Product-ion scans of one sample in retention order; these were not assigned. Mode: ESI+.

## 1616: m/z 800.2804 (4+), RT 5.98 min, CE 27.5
3134.1760 7
2210.3618 6
1378.7850 6
894.0043 5
739.5907 6
426.6793 4
310.2835 15
309.2802 100
283.1750 4
254.6489 4

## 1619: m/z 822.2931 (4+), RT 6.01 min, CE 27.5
3005.9836 7
710.8242 6
634.5466 6
508.0318 7
316.9372 4
310.2838 18
309.2799 100
265.2534 4
240.4723 4
239.6228 5

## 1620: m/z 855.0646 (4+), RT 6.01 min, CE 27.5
1389.1222 6
1173.1654 6
865.6415 6
832.2182 5
613.7130 5
525.1416 5
519.1425 5
353.7216 4
349.3492 4
310.2831 21
309.2799 100
307.2675 4
287.1514 4

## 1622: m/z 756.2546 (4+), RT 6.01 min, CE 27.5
1893.1300 11
1815.3406 11
358.0771 8
341.2258 6
310.2821 9
309.2796 100
305.1574 7
283.2633 7

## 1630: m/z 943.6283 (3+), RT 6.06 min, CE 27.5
2218.9253 8
1945.6443 7
1424.1060 6
356.8070 4
326.2448 4
313.5900 4
310.2839 19
309.2799 100
283.2620 4
283.1729 4
255.7119 5
201.1871 4

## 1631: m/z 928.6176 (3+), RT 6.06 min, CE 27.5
2577.5618 10
1720.2368 9
856.8845 8
651.6397 7
637.7314 7
402.4631 7
332.1648 6
310.2845 14
309.3142 6
309.2798 100
307.2644 12

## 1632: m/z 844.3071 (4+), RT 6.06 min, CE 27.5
2070.6555 9
2065.7664 9
785.4783 11
661.4816 18
310.2845 18
309.2795 100

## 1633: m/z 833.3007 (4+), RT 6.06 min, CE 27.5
2948.9121 10
2540.0056 10
2318.5830 9
1424.8584 8
1270.0413 9
988.2275 9
944.5353 7
823.9926 7
719.0161 7
598.5972 6
370.9542 7
310.2837 16
309.2800 100
255.7512 6

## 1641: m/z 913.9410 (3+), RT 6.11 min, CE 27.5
1603.0068 10
1197.1648 9
891.4519 8
678.7327 9
668.3378 9
442.7649 8
315.1768 6
310.2832 13
309.2796 100
307.2629 12
233.0275 7
221.9282 7
191.6610 6
190.3290 5

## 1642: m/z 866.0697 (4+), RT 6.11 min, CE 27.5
3426.0671 17
3207.7461 15
1716.3771 16
607.8818 11
496.4101 10
358.1271 11
310.2834 16
309.2803 100
298.5710 9
297.6694 10

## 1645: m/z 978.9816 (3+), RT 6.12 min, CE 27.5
1614.8933 19
734.6703 18
686.8823 18
507.9743 24
492.4340 16
364.7983 15
350.9030 15
329.8725 15
321.3649 12
310.2801 23
309.2792 100
283.2648 60
218.0354 14

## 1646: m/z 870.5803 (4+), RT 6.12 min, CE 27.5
2359.4668 15
1591.6433 13
1331.8340 12
981.8329 11
979.4399 12
666.9737 10
322.6208 10
310.2838 19
309.2805 100
283.2630 8
282.1710 7
260.8670 7
254.6708 7

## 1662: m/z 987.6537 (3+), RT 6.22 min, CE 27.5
1455.3546 3
1421.1370 3
1234.1355 3
310.2831 16
309.2799 100

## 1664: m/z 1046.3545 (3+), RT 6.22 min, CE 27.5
2768.5232 11
1878.1519 10
1192.8607 9
1006.6956 8
925.0449 8
469.3679 7
327.2036 7
310.2842 11
309.2801 100
286.7262 7
262.4551 5
255.1657 5

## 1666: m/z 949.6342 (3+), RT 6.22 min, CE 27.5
2439.1472 25
1583.6763 29
1566.7467 26
811.9847 23
807.0094 26
417.9979 19
417.9325 25
353.9662 19
310.2850 37
309.2798 100
301.6590 18
297.8826 19
283.2637 90
252.3829 17

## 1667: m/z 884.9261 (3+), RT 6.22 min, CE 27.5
2651.6448 15
1008.1337 14
630.7044 11
598.0265 10
438.7721 10
356.6220 8
310.2834 25
309.2799 100

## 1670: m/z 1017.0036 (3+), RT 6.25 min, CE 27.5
2652.2808 6
2012.6498 5
1248.8333 4
1214.3468 5
862.1619 5
782.2303 4
414.7657 3
310.2825 17
309.2797 100
294.2348 3

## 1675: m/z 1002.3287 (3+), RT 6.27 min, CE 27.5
1652.7717 4
1411.5226 5
1387.9955 4
1071.6669 5
580.5223 4
546.1931 4
310.2822 16
309.2799 100

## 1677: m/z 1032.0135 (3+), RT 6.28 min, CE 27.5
2423.7207 10
2257.2466 8
1102.6953 7
932.6655 8
900.1004 7
669.3018 6
499.6927 8
310.2833 18
309.2800 100

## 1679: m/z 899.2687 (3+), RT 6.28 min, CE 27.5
2227.0305 8
1818.3618 8
1445.9722 7
704.8737 6
641.7007 6
547.6655 5
526.1007 6
506.8586 7
435.3036 5
310.2846 15
309.2800 100
307.2641 5
223.1786 4
219.8210 4

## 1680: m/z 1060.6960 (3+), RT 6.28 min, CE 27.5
1749.7612 25
1298.5938 22
1118.4028 22
496.3680 17
487.2421 16
461.4940 19
448.9533 17
395.9167 18
342.5712 17
310.2831 17
309.2810 100
233.8355 13
222.6743 12

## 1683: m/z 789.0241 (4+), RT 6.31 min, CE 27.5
2134.7681 13
1689.1931 11
1612.5333 13
571.9316 10
550.8062 10
310.2844 29
309.2804 100
261.3155 9
217.7540 8

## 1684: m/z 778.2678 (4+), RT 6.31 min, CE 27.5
2833.6184 13
1238.0115 13
486.1340 9
439.6955 9
337.9248 9
310.2844 18
309.2798 100
278.1135 9

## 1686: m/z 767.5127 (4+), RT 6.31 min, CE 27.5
1128.9451 11
915.9312 13
829.1025 12
744.5740 11
368.6135 9
310.2840 18
309.2797 100

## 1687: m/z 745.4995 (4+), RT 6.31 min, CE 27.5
2435.8501 24
1727.2378 34
1467.4822 24
1298.6705 25
929.2667 22
867.0970 24
711.3941 26
628.7111 21
529.3986 21
428.5338 25
393.7556 20
310.2825 20
309.2813 100
283.2660 29

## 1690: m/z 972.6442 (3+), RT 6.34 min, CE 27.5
1767.6097 3
1048.8071 4
310.2829 11
309.2800 100

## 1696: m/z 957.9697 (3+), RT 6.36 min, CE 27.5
1486.3779 3
310.2830 17
309.2797 100

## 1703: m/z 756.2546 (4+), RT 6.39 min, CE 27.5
1771.9393 19
595.3103 15
381.1693 13
336.7613 15
309.2795 100
217.2744 10
214.4354 10

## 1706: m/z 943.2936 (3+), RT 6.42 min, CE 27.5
2714.0527 4
1238.4698 4
327.2041 5
310.2838 12
309.2800 100

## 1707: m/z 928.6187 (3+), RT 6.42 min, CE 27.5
1220.2296 4
637.4200 4
385.2167 3
310.2835 9
309.2799 100

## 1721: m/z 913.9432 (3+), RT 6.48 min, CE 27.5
2584.9167 6
1924.5498 5
1031.0311 5
833.4479 4
311.2899 4
310.2851 16
309.3140 7
309.2800 100

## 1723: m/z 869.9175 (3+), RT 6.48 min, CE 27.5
2541.9370 11
2075.6345 13
1591.7605 13
1239.0908 11
421.1711 9
310.2837 18
309.2801 100
294.1498 8
283.1757 8
240.0670 8
229.4933 6
192.3812 6
188.4929 6
187.9288 6

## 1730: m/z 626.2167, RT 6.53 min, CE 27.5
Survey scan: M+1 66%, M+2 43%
551.2148 56
415.1598 51
270.2859 42
259.1754 42
160.9587 52
91.9539 100
62.0925 40

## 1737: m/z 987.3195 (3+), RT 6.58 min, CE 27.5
2183.3308 10
1346.8517 11
1042.6525 10
1008.6707 10
558.5334 8
419.8585 8
320.2085 8
310.2837 12
309.2805 100
204.9030 6

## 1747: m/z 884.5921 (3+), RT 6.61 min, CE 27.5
2578.4292 8
1754.9677 9
1520.6053 7
1272.4390 6
598.8240 8
462.2531 6
386.0288 5
357.7091 5
310.2849 18
309.2795 100
270.9865 4
234.7871 5
203.5126 4
192.6087 4

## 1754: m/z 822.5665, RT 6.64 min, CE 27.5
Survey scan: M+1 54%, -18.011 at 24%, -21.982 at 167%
602.8582 7
554.2319 7
496.0417 7
465.1359 7
348.0912 7
309.2786 11
184.0742 100
156.8133 6
91.9534 24
89.0600 8
69.0397 6

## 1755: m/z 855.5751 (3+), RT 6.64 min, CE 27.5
2096.5833 13
590.4678 11
383.6018 10
344.4713 9
336.9778 10
310.2854 12
309.2791 100
306.7367 8
193.5433 7
184.0740 19

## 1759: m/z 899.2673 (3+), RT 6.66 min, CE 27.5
2204.7820 7
1834.1459 7
1572.3049 8
1206.7649 6
1178.0946 6
852.3409 5
758.7005 5
646.9504 5
457.5764 5
310.2842 19
309.3144 7
309.2798 100
189.0706 3

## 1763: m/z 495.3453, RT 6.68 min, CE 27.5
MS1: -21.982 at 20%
487.1565 57
435.9351 54
427.0409 55
302.8941 54
234.2009 55
172.9010 58
124.1547 49
91.9547 59
91.9497 100

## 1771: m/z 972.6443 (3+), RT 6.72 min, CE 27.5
2279.9570 21
2050.5544 19
1763.6794 18
1547.7970 17
763.4621 15
310.2838 16
309.2801 100
291.2581 14

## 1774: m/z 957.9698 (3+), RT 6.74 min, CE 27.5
2153.6523 15
1888.6353 14
1075.2898 12
829.8257 13
693.3893 12
501.5788 11
310.2839 16
309.2795 100
201.7295 7

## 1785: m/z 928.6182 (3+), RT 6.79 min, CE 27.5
2183.3994 10
568.8412 8
421.4396 6
321.3510 7
310.2849 26
309.2800 100
235.0844 5
217.0681 5

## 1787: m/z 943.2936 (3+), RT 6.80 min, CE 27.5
1821.7870 15
1009.7346 13
929.0591 12
366.1931 11
326.7540 10
309.2805 100
307.8748 10
249.1084 9

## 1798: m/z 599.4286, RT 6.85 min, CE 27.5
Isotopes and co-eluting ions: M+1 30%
599.4301 100
454.7470 14
440.8074 15
380.2253 13
327.6923 14
91.9532 59

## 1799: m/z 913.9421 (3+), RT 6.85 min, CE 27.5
2683.8635 12
1979.4310 10
1079.4047 9
1017.4453 9
782.4164 9
687.9240 9
665.5284 9
526.5367 9
310.2843 17
309.2802 100
307.2629 7
306.8117 7
250.7764 7
244.0853 7

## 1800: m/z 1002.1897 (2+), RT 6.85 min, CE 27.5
1131.3540 19
580.5696 20
364.6230 13
310.2835 21
309.2795 100
307.2660 23
244.5517 11
209.9349 15
177.1119 10
162.2439 10
161.5285 11
157.1809 13

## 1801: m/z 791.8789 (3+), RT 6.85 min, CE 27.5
2131.3196 9
2050.8799 9
310.2834 18
309.2801 100
184.0738 9
177.1120 6

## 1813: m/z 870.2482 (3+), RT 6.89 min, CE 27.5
2067.0037 16
619.4656 13
310.2852 17
309.2792 100
285.2581 8
285.0097 10
238.1656 8
184.0748 13

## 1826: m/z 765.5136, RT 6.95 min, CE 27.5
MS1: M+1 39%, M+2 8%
697.5327 18
638.4544 75
518.2106 3
514.4619 100
184.0739 4
146.9823 21
91.9539 4
91.9493 6
86.0967 29
70.9391 5

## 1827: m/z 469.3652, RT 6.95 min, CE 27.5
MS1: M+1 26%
469.3688 100
198.0273 8
144.8417 8
91.9517 30

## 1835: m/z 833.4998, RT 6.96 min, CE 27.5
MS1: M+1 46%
699.3448 23
638.4546 58
514.4604 100
474.4731 20
329.9323 20
309.2818 24
184.0742 85
171.1581 18
167.0393 18
124.8559 20
108.1495 18
91.9545 36
91.9484 45
86.0969 45

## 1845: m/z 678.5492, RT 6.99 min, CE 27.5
184.0742 100
86.0967 3

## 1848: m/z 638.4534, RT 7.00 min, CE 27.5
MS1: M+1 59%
514.4623 100
146.9834 30
97.8728 23
91.9533 60
91.9479 37

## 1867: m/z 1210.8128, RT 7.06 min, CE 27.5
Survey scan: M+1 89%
615.1266 7
515.0824 6
259.1707 100
259.1447 8
248.9300 5
203.1074 7
95.8753 5
91.9549 10
91.9488 15

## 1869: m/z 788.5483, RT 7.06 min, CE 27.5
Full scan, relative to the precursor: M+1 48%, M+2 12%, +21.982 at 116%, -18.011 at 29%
520.2715 8
502.2607 18
334.3775 6
299.7792 6
184.0745 20
157.8821 4
148.0046 100
91.9555 6
91.9500 18

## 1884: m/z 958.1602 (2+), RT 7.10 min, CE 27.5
1271.5825 19
1188.5156 19
693.4968 20
642.9927 19
554.5231 19
310.2844 22
309.2794 100
307.2638 25
183.1463 12
133.0867 25

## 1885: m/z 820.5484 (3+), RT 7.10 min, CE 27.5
1625.4065 14
1496.8333 14
873.7109 13
820.5510 24
761.4752 81
637.4868 100
630.0756 12
611.0150 11
605.1675 10
326.2277 11
309.2802 21
294.9526 10
184.0740 37
183.5899 8

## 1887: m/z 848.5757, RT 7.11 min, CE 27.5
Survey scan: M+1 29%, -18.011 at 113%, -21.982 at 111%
665.5190 36
184.0743 100
159.8499 20
91.9540 59

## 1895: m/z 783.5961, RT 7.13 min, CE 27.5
529.1466 5
510.1358 5
236.2790 5
192.1364 5
186.0784 23
185.0776 32
184.0741 100
142.0100 5
91.9543 8
91.9484 10
86.0968 5

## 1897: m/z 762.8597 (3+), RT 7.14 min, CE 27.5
1114.4731 4
1017.3322 3
767.5962 3
720.7758 3
481.2332 4
310.2839 15
309.2800 100
184.0731 5
177.1129 7

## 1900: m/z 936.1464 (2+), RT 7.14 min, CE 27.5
1529.1178 28
1118.4030 24
1077.7433 29
447.3589 19
410.3844 17
325.2034 18
309.2795 100
307.2651 41
249.8200 18
157.9070 13
151.8837 14
133.0865 16

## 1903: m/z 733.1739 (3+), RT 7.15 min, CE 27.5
1457.9332 10
967.2047 10
817.6191 10
450.2020 7
310.2837 19
309.2805 100
283.2666 7
261.4273 7
227.4765 7
193.0243 7
184.0740 15
177.1122 8

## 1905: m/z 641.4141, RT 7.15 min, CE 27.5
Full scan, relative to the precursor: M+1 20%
586.4617 59
290.7798 58
275.7540 52
188.9643 52
146.9835 100
115.9639 51
91.9507 73

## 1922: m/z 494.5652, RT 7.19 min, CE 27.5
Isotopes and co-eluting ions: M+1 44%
494.5681 100
124.1028 2
91.9519 6
54.9517 5

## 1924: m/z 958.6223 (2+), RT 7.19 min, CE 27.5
693.4893 21
339.5082 16
309.2809 100
178.2978 11
171.4581 11
133.0867 28

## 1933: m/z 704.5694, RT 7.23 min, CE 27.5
184.0743 100
86.0968 3

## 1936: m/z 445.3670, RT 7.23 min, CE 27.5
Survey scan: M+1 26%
445.3661 77
424.3605 45
374.9308 46
371.2650 44
177.0917 51
111.1180 46
91.9546 87
91.9491 100
71.0859 48
57.0704 47

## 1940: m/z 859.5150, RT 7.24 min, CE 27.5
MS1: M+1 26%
664.4687 48
540.4805 100
479.8640 22
464.4501 18
414.0716 23
342.2667 21
309.2811 19
256.0734 18
225.2261 20
184.0743 16
146.9828 28
120.9296 21
97.0762 17
91.9518 60

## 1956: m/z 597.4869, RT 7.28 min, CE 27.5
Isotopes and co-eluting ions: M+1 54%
233.0025 39
196.9118 38
133.1021 43
95.0862 65
93.0711 38
91.9524 100
91.0548 51
83.0859 47
81.0703 84
80.0649 33
79.0551 48
67.0545 59
51.9278 40

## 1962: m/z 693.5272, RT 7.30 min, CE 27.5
693.5309 100
409.2593 9
311.0681 8
91.9515 36
77.0583 8

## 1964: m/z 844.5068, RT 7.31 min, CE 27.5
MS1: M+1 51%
776.5174 13
717.4493 25
593.4564 100
571.4741 9
489.2408 4
439.3397 3
285.2406 7
248.7236 4
184.0741 21
146.9823 50
102.8986 4
91.9491 10
86.0968 34
65.9390 6

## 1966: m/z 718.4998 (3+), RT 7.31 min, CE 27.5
476.8536 5
441.6024 6
402.4351 5
386.9835 5
310.2824 25
309.2798 100
184.0750 4
177.1133 8

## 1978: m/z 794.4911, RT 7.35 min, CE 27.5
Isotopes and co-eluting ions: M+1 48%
726.4942 19
667.4307 41
611.4603 21
592.6828 16
551.1722 15
543.4425 71
521.4562 42
475.3570 15
385.0961 16
322.9619 15
184.0740 78
146.9821 100
91.9502 36
86.0969 49

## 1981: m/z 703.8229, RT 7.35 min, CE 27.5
309.2794 5
186.0784 8
185.0778 23
184.0741 100
91.9526 6

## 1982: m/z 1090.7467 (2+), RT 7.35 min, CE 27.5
1626.6382 23
1305.4929 26
967.4399 23
540.4758 23
495.7681 19
309.2794 100
246.7322 14
226.8812 15
203.9003 15
200.5328 12
151.9942 12
151.5093 11

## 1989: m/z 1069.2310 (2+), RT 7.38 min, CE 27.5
1049.8527 10
669.4927 11
495.1765 9
420.0468 8
310.2833 15
309.2800 100
273.8367 8
259.7350 8
189.6893 7
146.9819 6

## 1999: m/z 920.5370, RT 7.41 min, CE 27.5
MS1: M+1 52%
852.5582 8
793.4803 24
669.4884 100
647.5047 5
146.9823 37
91.9507 13
86.0967 23

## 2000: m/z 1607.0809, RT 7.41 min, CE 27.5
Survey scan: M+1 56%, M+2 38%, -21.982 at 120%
852.5534 54
750.5327 64
669.4888 100
593.2714 52
503.0087 60
431.6151 54
389.0779 46
246.7106 41
231.3776 38
224.7965 45
171.7044 43
166.8220 33
146.9823 63
119.7297 30

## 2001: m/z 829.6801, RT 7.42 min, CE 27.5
184.0741 100
86.0968 5

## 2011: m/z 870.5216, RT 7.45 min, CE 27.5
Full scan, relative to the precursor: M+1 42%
802.5409 15
743.4650 28
619.5767 4
619.4723 100
597.4922 10
311.2589 6
309.2801 5
146.9823 46
91.9549 4
91.9488 5
89.0602 4
86.0968 27

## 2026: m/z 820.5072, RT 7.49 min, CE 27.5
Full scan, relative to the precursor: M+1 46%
761.4611 4
752.5249 23
693.4497 32
637.4848 8
569.4559 73
547.4731 25
184.0743 4
146.9824 100
91.9535 12
86.0967 38

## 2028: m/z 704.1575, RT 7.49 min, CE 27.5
309.2816 3
184.0741 100
86.0968 4

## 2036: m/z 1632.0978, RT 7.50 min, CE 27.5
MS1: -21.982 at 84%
752.5214 48
670.4889 71
669.4918 100
619.4750 92
314.5386 38
311.2650 32
257.7531 28
257.4854 34
188.6797 28
171.0164 28
146.9818 63
124.7554 24

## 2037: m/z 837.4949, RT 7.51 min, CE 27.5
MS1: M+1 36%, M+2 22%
752.5210 16
693.4520 26
569.4573 47
547.4734 17
439.7247 13
184.0741 14
183.8348 12
146.9827 72
110.0192 12
91.9506 100
86.0971 34

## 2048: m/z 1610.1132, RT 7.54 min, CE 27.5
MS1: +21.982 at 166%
1487.1176 23
1068.5966 23
381.3340 15
225.7979 15
184.0741 100
146.9817 10
128.7801 10

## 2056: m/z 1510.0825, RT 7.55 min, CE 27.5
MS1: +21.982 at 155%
504.5673 6
266.3093 5
229.0787 5
184.0741 100
146.9829 5

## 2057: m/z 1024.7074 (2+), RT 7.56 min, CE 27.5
753.5303 11
752.5269 9
703.9891 5
376.8169 4
310.2833 17
309.2797 100
274.2261 4
212.9462 3
189.8530 3
183.1852 3
183.1180 3
146.9814 3

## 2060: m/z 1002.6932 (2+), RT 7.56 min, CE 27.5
1475.6289 5
385.1476 4
381.5923 4
366.5188 4
310.2833 21
309.2798 100
281.1089 4
242.5611 4
212.6468 3
177.1124 6
148.9269 4
143.5573 3

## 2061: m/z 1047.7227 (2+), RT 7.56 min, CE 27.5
2074.7097 13
1358.0260 14
310.2835 29
309.2794 100
237.0981 9
156.1510 6
146.1617 6

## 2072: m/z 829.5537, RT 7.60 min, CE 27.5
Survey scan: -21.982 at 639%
770.4812 8
646.4911 76
646.3923 5
645.4851 10
624.5090 9
466.2448 4
338.2789 6
337.2741 4
184.0740 64
146.9824 100
91.9544 7
91.9485 6
86.0968 48
81.0703 4

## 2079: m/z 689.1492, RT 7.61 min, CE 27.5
184.0743 100
86.0967 3

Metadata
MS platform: Thermo Q Exactive Orbitrap
Run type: pooled QC
Sample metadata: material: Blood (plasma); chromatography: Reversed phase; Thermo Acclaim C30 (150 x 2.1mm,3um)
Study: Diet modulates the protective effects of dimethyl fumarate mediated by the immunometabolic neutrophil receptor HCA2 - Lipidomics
